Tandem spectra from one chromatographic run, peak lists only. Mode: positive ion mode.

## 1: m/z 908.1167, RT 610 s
'908.1174': 100
'906.1378': 17
'905.9797': 4
'905.6389': 20
'905.5490': 4
'905.1349': 21
'904.1238': 5
'903.6155': 6
'885.1312': 3
'885.0898': 4
'884.6257': 5
'883.6290': 4
'881.5987': 3
'864.5720': 5
'863.5748': 6
'860.0726': 3
'851.8991': 3
'814.4120': 3
'728.4683': 3
'688.1131': 3
'663.6851': 3
'588.9427': 5
'554.3684': 3
'433.2160': 3
'427.2796': 4
'370.2298': 3
'364.2187': 3
'351.7436': 3
'337.1085': 7
'296.1706': 3
'292.1778': 3
'227.1213': 3
'223.9665': 3
'216.1582': 3
'157.1221': 7
'87.0422': 9

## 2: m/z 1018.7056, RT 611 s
'1018.7042': 100
'1016.7365': 19
'1016.2265': 15
'1015.8779': 2
'1015.7031': 19
'1015.3868': 3
'1015.2004': 7
'1014.7669': 3
'997.6711': 2
'996.1688': 2
'995.6944': 3
'995.1824': 6
'994.6614': 3
'990.1917': 1
'989.6633': 2
'966.0712': 2
'947.9802': 2
'911.6264': 3
'854.5923': 2
'853.5762': 2
'845.0804': 2
'796.5336': 2
'738.4937': 2
'737.5111': 2
'621.4220': 3
'591.3552': 2
'505.3350': 2
'313.2083': 2
'233.1719': 3
'215.1604': 3
'175.1310': 3
'145.0861': 2
'117.0891': 4
'87.0457': 6

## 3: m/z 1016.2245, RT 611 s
'1016.2094': 100
'1014.6893': 15
'1014.3926': 16
'1013.7593': 21
'1013.2347': 16
'1013.0739': 12
'1012.7225': 15
'995.6865': 34
'995.1824': 22
'994.7039': 13
'974.1501': 13
'969.6816': 17
'937.5826': 16
'912.6373': 12
'911.6240': 38
'882.5747': 12
'876.2799': 15
'854.5433': 12
'802.5494': 14
'793.5261': 14
'738.5015': 20
'679.4642': 25
'447.2879': 14
'410.9801': 12
'407.3185': 15
'291.2093': 16
'214.0618': 15
'203.1263': 31
'99.0782': 17
'87.0461': 39

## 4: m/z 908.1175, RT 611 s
'908.1147': 100
'906.1340': 16
'905.8896': 5
'905.6347': 40
'905.4285': 4
'905.2790': 8
'905.2016': 10
'905.1418': 35
'903.6483': 9
'888.0365': 5
'885.6132': 9
'885.1206': 15
'884.6257': 14
'863.5844': 6
'856.6118': 5
'814.3109': 4
'802.5443': 5
'742.4669': 5
'738.8286': 5
'738.5641': 6
'716.2885': 5
'702.4754': 4
'689.7062': 5
'687.4668': 5
'687.1235': 5
'487.3224': 6
'425.1973': 5
'425.1333': 4
'411.2791': 5
'366.1448': 4
'274.9645': 4
'255.1646': 7
'162.0867': 4
'117.0927': 9
'87.0452': 8
'81.0301': 9

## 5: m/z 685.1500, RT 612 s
'685.1475': 100
'679.4694': 22
'621.4115': 26
'505.3383': 20
'467.3074': 23
'447.2943': 19
'438.2846': 23
'389.2542': 21
'383.2595': 20
'337.1038': 22
'325.2216': 35
'305.8739': 19
'273.1877': 24
'233.1742': 74
'215.1440': 23
'200.1213': 19
'186.1270': 25
'175.1340': 65
'117.0919': 51
'99.0801': 37
'87.0445': 56
'81.0302': 40

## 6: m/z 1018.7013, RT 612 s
'1018.7034': 100
'1016.7283': 13
'1016.6163': 1
'1016.2143': 19
'1016.1094': 1
'1015.9254': 2
'1015.7077': 15
'1015.3257': 2
'1015.2114': 16
'1014.9962': 2
'1014.7432': 2
'1008.2193': 1
'998.6355': 2
'995.6857': 4
'995.2021': 3
'995.1610': 2
'994.6766': 6
'987.6932': 1
'969.6710': 2
'960.1696': 1
'854.8899': 1
'853.5913': 1
'737.5103': 3
'719.5175': 1
'717.5054': 2
'679.4674': 2
'563.3667': 3
'457.2822': 2
'417.2443': 5
'233.1735': 2
'203.1262': 2
'197.1194': 2
'117.0908': 3
'87.0448': 8
'81.0323': 2

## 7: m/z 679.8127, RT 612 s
'677.4162': 23
'676.7893': 13
'367.1464': 5
'366.1360': 12
'365.1378': 100
'338.1086': 8
'337.1051': 46
'305.8746': 4
'273.1866': 4
'117.0912': 11
'87.0443': 5

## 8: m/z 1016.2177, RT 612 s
'1016.2067': 100
'1013.7592': 25
'1013.2496': 10
'1013.1418': 8
'1012.7342': 41
'1002.9886': 10
'998.6642': 11
'995.6706': 13
'995.1938': 28
'994.6872': 24
'796.5508': 8
'795.5425': 13
'737.5001': 8
'719.4651': 8
'685.4270': 9
'337.1075': 11
'231.1555': 9
'221.1430': 9
'203.1257': 11
'202.9309': 11
'200.1239': 16
'118.0962': 10
'115.0782': 11
'101.0736': 10
'99.0786': 13
'87.0447': 77

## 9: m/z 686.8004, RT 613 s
'686.8019': 100
'685.1478': 4
'684.8025': 5
'684.4742': 5
'680.1436': 2
'679.8071': 2
'679.4748': 2
'505.3318': 3
'467.8201': 2
'467.3116': 3
'447.2981': 2
'409.7736': 2
'409.2682': 2
'389.2487': 2
'383.2648': 2
'331.2054': 2
'325.2159': 2
'305.8743': 2
'273.1886': 3
'267.1779': 2
'247.8285': 2
'244.1647': 2
'233.1750': 2
'186.1224': 4
'175.1365': 3
'157.1249': 2
'117.0900': 4
'115.0762': 3
'99.0792': 3
'87.0439': 6

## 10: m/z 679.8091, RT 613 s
'677.4069': 27
'677.1199': 8
'676.7847': 8
'676.4456': 4
'663.4496': 7
'621.4186': 4
'495.2678': 4
'366.1386': 24
'365.1370': 100
'338.1130': 5
'337.1053': 46
'247.8297': 8
'186.1260': 7
'175.1329': 6
'117.0909': 12
'87.0438': 8

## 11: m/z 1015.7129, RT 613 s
'1015.7109': 100
'1013.7427': 15
'1013.2349': 24
'1012.7319': 15
'996.1875': 9
'995.6813': 31
'995.1777': 27
'994.6757': 25
'987.8791': 11
'982.9551': 10
'969.6665': 17
'912.6324': 9
'795.5610': 13
'680.4637': 11
'654.9403': 9
'621.4144': 27
'563.3759': 10
'533.3304': 12
'505.3519': 10
'503.0449': 12
'457.2826': 9
'389.2544': 15
'360.2247': 10
'291.2147': 12
'255.1571': 12
'225.0026': 20
'203.1268': 11
'175.1321': 15
'117.0891': 32
'99.0796': 11
'87.0435': 61

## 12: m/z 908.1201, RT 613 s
'908.1233': 100
'906.1411': 18
'905.6327': 27
'905.2670': 7
'905.1945': 5
'905.1357': 25
'904.7019': 5
'904.6168': 9
'904.5560': 4
'903.6301': 5
'896.4095': 4
'886.6145': 6
'886.1246': 5
'885.0998': 7
'884.6307': 8
'873.6168': 4
'848.4523': 4
'841.2410': 4
'821.6705': 4
'792.9780': 5
'765.5276': 4
'738.5002': 5
'597.3837': 4
'504.8793': 4
'419.0966': 4
'366.1335': 4
'337.1025': 5
'337.0505': 4
'334.8591': 4
'319.1192': 4
'264.1800': 7
'255.1482': 4
'214.1457': 5
'157.1237': 6
'99.0831': 8
'87.0424': 7

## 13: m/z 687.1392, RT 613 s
'687.1379': 100
'685.4359': 15
'685.1511': 7
'684.8038': 5
'684.4711': 4
'679.4708': 3
'621.4227': 2
'563.3807': 2
'505.3367': 2
'447.2883': 1
'438.7932': 1
'438.2872': 2
'409.2687': 2
'389.2561': 2
'380.2381': 2
'360.2520': 2
'325.2180': 2
'313.1989': 1
'306.2132': 2
'305.8702': 3
'302.2057': 2
'247.8330': 2
'244.1684': 2
'233.1763': 2
'228.8208': 2
'215.1454': 2
'186.1250': 4
'175.1329': 3
'117.0897': 4
'115.0755': 2
'99.0806': 3
'87.0435': 3
'81.0307': 2

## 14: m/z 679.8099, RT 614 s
'677.7809': 4
'677.4636': 10
'677.4066': 38
'677.1309': 7
'676.7797': 4
'675.9661': 6
'631.4033': 4
'503.3229': 5
'496.8358': 4
'467.3125': 5
'447.2984': 8
'438.2897': 7
'389.2447': 5
'380.2478': 8
'366.1391': 25
'365.1356': 100
'338.1069': 8
'337.1054': 39
'305.8729': 5
'273.1882': 5
'267.1760': 8
'233.1801': 5
'215.1401': 5
'186.1195': 5
'175.1341': 10
'117.0908': 14
'115.0745': 5
'87.0427': 15
'81.0303': 9

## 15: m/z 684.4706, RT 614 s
'684.4623': 100
'680.4742': 47
'679.8080': 50
'679.4644': 64
'621.4166': 73
'563.3737': 36
'505.3350': 86
'447.2941': 79
'438.2880': 42
'409.2757': 36
'389.2548': 37
'380.2463': 45
'366.1387': 39
'305.8738': 81
'291.2184': 38
'287.1896': 38
'273.1855': 69
'267.1806': 37
'247.8355': 54
'233.1821': 51
'215.1436': 44
'186.1251': 70
'175.1332': 69
'117.0911': 60
'87.0440': 88
'81.0300': 41

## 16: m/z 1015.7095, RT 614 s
'1015.7118': 100
'1013.7501': 11
'1013.6387': 8
'1013.2386': 38
'1012.7259': 9
'995.7389': 8
'995.6812': 15
'995.1755': 24
'994.6968': 31
'939.6254': 8
'911.6045': 20
'853.5864': 23
'795.5557': 11
'786.5199': 8
'737.4907': 18
'707.4522': 11
'621.4241': 9
'564.3841': 8
'563.3736': 12
'506.3412': 9
'505.3421': 8
'399.2437': 8
'360.2417': 10
'345.7389': 8
'253.1795': 9
'203.1327': 12
'200.1239': 18
'175.1361': 11
'173.1236': 9
'139.0755': 9
'117.0882': 12
'97.0629': 11
'87.0456': 28

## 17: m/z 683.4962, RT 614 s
'680.4768': 38
'679.4611': 71
'563.3766': 38
'505.3368': 34
'496.8357': 35
'496.3290': 50
'467.8089': 37
'467.3058': 38
'447.2918': 51
'438.7987': 51
'438.2897': 33
'409.2697': 41
'389.2538': 40
'366.1420': 100
'365.1380': 51
'338.1086': 33
'337.1047': 59
'331.2108': 42
'306.2093': 43
'305.8721': 52
'273.1895': 67
'267.1770': 76
'248.1579': 33
'247.8302': 39
'244.1683': 45
'215.1482': 31
'186.1255': 31
'175.1332': 42
'157.1203': 38
'117.0906': 72
'115.0747': 37
'101.0955': 33
'87.0449': 68

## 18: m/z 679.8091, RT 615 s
'677.4129': 18
'677.1210': 6
'676.4476': 5
'664.4577': 10
'663.4528': 23
'661.4613': 5
'607.3981': 12
'563.3821': 5
'554.3754': 5
'552.3380': 7
'551.3204': 8
'506.3509': 5
'505.3430': 6
'496.2766': 8
'495.2665': 23
'467.2995': 5
'447.3037': 7
'440.2061': 6
'439.2062': 18
'438.2895': 6
'409.2653': 8
'389.2702': 5
'383.1413': 13
'367.1455': 9
'366.1396': 19
'365.1358': 100
'338.1064': 6
'337.1040': 33
'305.8697': 8
'247.8362': 7
'233.1781': 10
'228.8244': 5
'175.1336': 5
'117.0910': 19
'101.0960': 7
'87.0435': 9

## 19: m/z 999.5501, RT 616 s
'686.4379': 7
'685.4340': 18
'338.1086': 13
'337.1057': 100

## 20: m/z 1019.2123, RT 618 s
'1019.2108': 100
'1017.6855': 31
'1017.2354': 8
'1016.7299': 10
'1016.2218': 11
'1015.7069': 6
'1015.2220': 5
'995.6800': 3
'995.1901': 4
'994.6786': 2
'795.5400': 2
'738.5192': 2
'737.5035': 3
'679.4622': 4
'621.4121': 2
'563.3748': 1
'505.3295': 3
'226.9524': 1
'157.1188': 1
'117.0890': 3
'99.0804': 1
'87.0449': 3
'81.0293': 3

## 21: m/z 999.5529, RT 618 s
'686.4456': 7
'685.4405': 16
'338.1082': 23
'337.1059': 100

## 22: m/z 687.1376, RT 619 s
'687.1361': 75
'685.4347': 100

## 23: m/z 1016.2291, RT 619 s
'1016.2267': 100
'1013.7432': 20
'1013.2302': 8
'1011.5104': 8
'996.1987': 11
'995.7004': 10
'995.1665': 7
'994.6736': 27
'972.1778': 8
'969.6472': 8
'912.6046': 7
'911.6351': 21
'853.5785': 15
'796.5583': 19
'795.5393': 20
'737.5135': 30
'679.4530': 27
'621.4150': 14
'475.2793': 8
'447.2947': 21
'429.2844': 11
'389.2551': 14
'331.2079': 12
'291.2140': 8
'233.1709': 8
'215.1579': 11
'175.1322': 9
'140.0268': 7
'99.0818': 12
'87.0446': 43
'81.0281': 8

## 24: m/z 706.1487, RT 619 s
'704.4691': 24
'704.1556': 6
'703.8186': 10
'702.4971': 9
'702.4089': 8
'692.4630': 10
'692.4420': 7
'688.1691': 4
'687.8075': 9
'687.4733': 12
'687.4201': 5
'687.1354': 25
'686.8000': 39
'686.1229': 7
'510.3237': 5
'438.2773': 4
'366.1391': 23
'365.1340': 100
'365.0796': 4
'363.9161': 4
'343.8941': 5
'337.0828': 4
'287.1756': 5
'186.1237': 7
'153.0562': 5
'139.0723': 4
'118.9606': 5
'117.0906': 7

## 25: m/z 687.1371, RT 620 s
'687.1377': 100
'685.4357': 95
'685.1458': 6

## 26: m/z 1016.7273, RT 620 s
'1016.7321': 100
'1015.2056': 61
'1014.9214': 12
'1013.7379': 10
'1013.2448': 13
'995.6912': 13
'994.6689': 18
'911.6235': 32
'853.5977': 19
'816.0596': 10
'796.5499': 24
'795.5465': 17
'738.5005': 16
'737.5002': 27
'687.4708': 13
'681.4665': 10
'679.4614': 42
'621.4165': 22
'563.3881': 16
'505.3699': 10
'505.3217': 18
'447.2895': 16
'390.2606': 11
'313.1959': 13
'233.1719': 13
'117.0902': 20
'99.0820': 12
'87.0433': 39
'81.0311': 15

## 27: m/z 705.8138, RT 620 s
'705.8087': 43
'704.1486': 17
'704.0367': 5
'703.6258': 4
'702.5215': 5
'687.8036': 9
'687.4703': 15
'687.1432': 22
'686.8021': 19
'686.7630': 6
'686.4649': 6
'681.1068': 6
'668.1219': 5
'619.3998': 7
'579.9731': 6
'468.9990': 4
'415.2011': 5
'366.1359': 21
'365.3500': 5
'365.2325': 5
'365.1376': 100
'294.3217': 6
'284.8100': 4
'257.1601': 5
'255.1596': 6
'203.1268': 6
'175.1307': 5
'158.9647': 7

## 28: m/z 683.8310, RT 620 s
'680.4586': 47
'679.8093': 31
'679.4594': 58
'664.4591': 67
'663.4525': 100
'621.4201': 43
'607.3884': 48
'563.3759': 34
'554.3731': 33
'551.3331': 52
'505.3327': 48
'495.2602': 31
'467.3107': 50
'448.2947': 35
'447.2917': 53
'439.2044': 40
'438.7934': 47
'438.2830': 45
'409.2686': 50
'389.2532': 61
'366.1370': 51
'365.1341': 56
'363.9124': 34
'306.2033': 32
'305.8733': 43
'286.8564': 39
'273.1837': 44
'267.1784': 41
'186.1217': 47
'175.1299': 40
'157.1073': 32
'117.0885': 81
'99.0795': 58
'87.0444': 42

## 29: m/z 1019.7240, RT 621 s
'1019.7139': 100
'1018.1898': 30
'1018.0084': 1
'1017.6824': 33
'1017.2412': 21
'1017.0764': 2
'1016.7284': 17
'1016.6392': 3
'1016.2289': 21
'1016.0496': 2
'1015.7114': 7
'1015.2041': 3
'1008.2045': 2
'995.1662': 2
'994.6853': 3
'969.6775': 2
'912.6298': 2
'911.6265': 3
'854.5942': 2
'853.6022': 2
'796.5462': 2
'795.5305': 3
'738.5090': 2
'737.5061': 2
'679.4616': 2
'621.4105': 2
'563.3743': 3
'447.2955': 3
'389.2571': 1
'331.2038': 2
'175.1368': 2
'157.1216': 2
'87.0424': 2
'81.0318': 2

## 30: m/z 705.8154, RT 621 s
'705.8077': 66
'704.1536': 6
'703.8181': 15
'703.5378': 5
'703.4752': 5
'703.4248': 5
'691.1580': 5
'687.4779': 18
'687.1418': 27
'686.8084': 30
'488.2781': 5
'451.7678': 5
'366.1438': 22
'365.1370': 100
'337.1034': 5
'333.1632': 7
'329.1806': 4
'306.2076': 6
'302.2114': 4
'293.2018': 5
'256.0681': 5
'233.1772': 5
'226.9537': 9
'166.1074': 5
'157.1296': 5
'117.0925': 10
'101.0999': 4
'87.0441': 11

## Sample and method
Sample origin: Homo sapiens
Mass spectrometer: maXis
Sample: material: feces
Project: Danone fermentation study
